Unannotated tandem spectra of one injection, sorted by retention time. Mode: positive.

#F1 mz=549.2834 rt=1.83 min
* m/z 59.0627 intensité 12.5
* m/z 184.0732 intensité 19.5
* m/z 185.0763 intensité 3.7
* m/z 435.1788 intensité 1.6
* m/z 490.2341 intensité 2.1
* m/z 491.2282 intensité 1.6
* m/z 531.3663 intensité 2.6
* m/z 547.5763 intensité 0.8
* m/z 549.2883 intensité 100.0

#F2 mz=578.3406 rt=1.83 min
* m/z 88.1134 intensité 48.5
* m/z 104.1079 intensité 6.5
* m/z 184.0749 intensité 10.0
* m/z 229.0049 intensité 5.8
* m/z 300.2990 intensité 5.9
* m/z 435.1660 intensité 13.7
* m/z 457.1978 intensité 13.3
* m/z 491.2214 intensité 9.9
* m/z 491.2451 intensité 5.7
* m/z 518.2578 intensité 13.2
* m/z 518.3132 intensité 9.1
* m/z 519.2569 intensité 8.0
* m/z 520.3367 intensité 100.0
* m/z 522.3339 intensité 5.9

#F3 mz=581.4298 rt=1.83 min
* m/z 184.0730 intensité 9.7
* m/z 505.3464 intensité 6.4
* m/z 522.3549 intensité 12.1
* m/z 523.3578 intensité 100.0

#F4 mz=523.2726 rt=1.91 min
* m/z 59.0628 intensité 4.9
* m/z 104.1075 intensité 22.9
* m/z 105.1107 intensité 5.7
* m/z 125.0000 intensité 4.9
* m/z 184.0728 intensité 100.0
* m/z 185.0759 intensité 26.6
* m/z 340.2910 intensité 6.0
* m/z 505.3469 intensité 59.0
* m/z 521.6932 intensité 4.3

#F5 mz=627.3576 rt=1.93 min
* m/z 301.1415 intensité 12.4
* m/z 325.2102 intensité 100.0
* m/z 349.2098 intensité 47.1
* m/z 464.2222 intensité 6.0
* m/z 486.2801 intensité 5.8
* m/z 510.3564 intensité 14.9
* m/z 545.3374 intensité 22.1
* m/z 569.3484 intensité 14.7
* m/z 609.3566 intensité 6.4

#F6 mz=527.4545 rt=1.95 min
* m/z 89.0605 intensité 16.6
* m/z 133.0852 intensité 32.4
* m/z 134.0891 intensité 9.7
* m/z 177.1111 intensité 15.3
* m/z 178.1162 intensité 6.4
* m/z 283.1738 intensité 4.6
* m/z 327.2011 intensité 99.2
* m/z 328.2058 intensité 100.0
* m/z 510.4092 intensité 38.2

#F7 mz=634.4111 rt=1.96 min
* m/z 184.0727 intensité 14.6
* m/z 499.1544 intensité 0.7
* m/z 532.3227 intensité 0.7
* m/z 554.4608 intensité 1.0
* m/z 572.1873 intensité 2.5
* m/z 616.1626 intensité 0.9
* m/z 617.1778 intensité 12.1
* m/z 617.4247 intensité 1.5
* m/z 632.3903 intensité 1.0
* m/z 634.4025 intensité 100.0

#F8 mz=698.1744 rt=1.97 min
* m/z 521.1408 intensité 9.6
* m/z 580.3596 intensité 15.0
* m/z 594.1680 intensité 16.5
* m/z 638.1548 intensité 100.0
* m/z 656.1717 intensité 13.5
* m/z 698.1793 intensité 65.1

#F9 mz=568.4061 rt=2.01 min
* m/z 184.0735 intensité 12.1
* m/z 492.3454 intensité 7.4
* m/z 510.3556 intensité 100.0
* m/z 568.4080 intensité 13.9

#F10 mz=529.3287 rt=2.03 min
* m/z 104.1066 intensité 5.6
* m/z 327.2897 intensité 2.5
* m/z 328.2046 intensité 3.5
* m/z 329.2059 intensité 9.0
* m/z 330.2153 intensité 3.6
* m/z 366.1848 intensité 1.8
* m/z 433.2051 intensité 2.1
* m/z 445.2073 intensité 4.3
* m/z 473.1236 intensité 19.0
* m/z 492.2694 intensité 2.6
* m/z 492.3367 intensité 7.5
* m/z 499.7913 intensité 5.1
* m/z 512.4142 intensité 2.0
* m/z 529.3245 intensité 100.0

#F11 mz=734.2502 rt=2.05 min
* m/z 616.1763 intensité 100.0
* m/z 674.2268 intensité 26.0
* m/z 734.2455 intensité 16.6

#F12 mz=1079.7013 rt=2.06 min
* m/z 397.1974 intensité 3.7
* m/z 531.2714 intensité 54.2
* m/z 532.2766 intensité 58.3
* m/z 532.3352 intensité 4.1
* m/z 548.3016 intensité 52.3
* m/z 548.3688 intensité 10.2
* m/z 549.3044 intensité 52.5
* m/z 549.3858 intensité 4.6
* m/z 570.3450 intensité 2.8
* m/z 589.3240 intensité 5.9
* m/z 590.3279 intensité 10.3
* m/z 591.3320 intensité 11.3
* m/z 1079.7034 intensité 100.0

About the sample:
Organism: Mus musculus
Strain: C57BL/6
Material: plasma
Treatment: high-fat diet
Time: 16 weeks of age
Study: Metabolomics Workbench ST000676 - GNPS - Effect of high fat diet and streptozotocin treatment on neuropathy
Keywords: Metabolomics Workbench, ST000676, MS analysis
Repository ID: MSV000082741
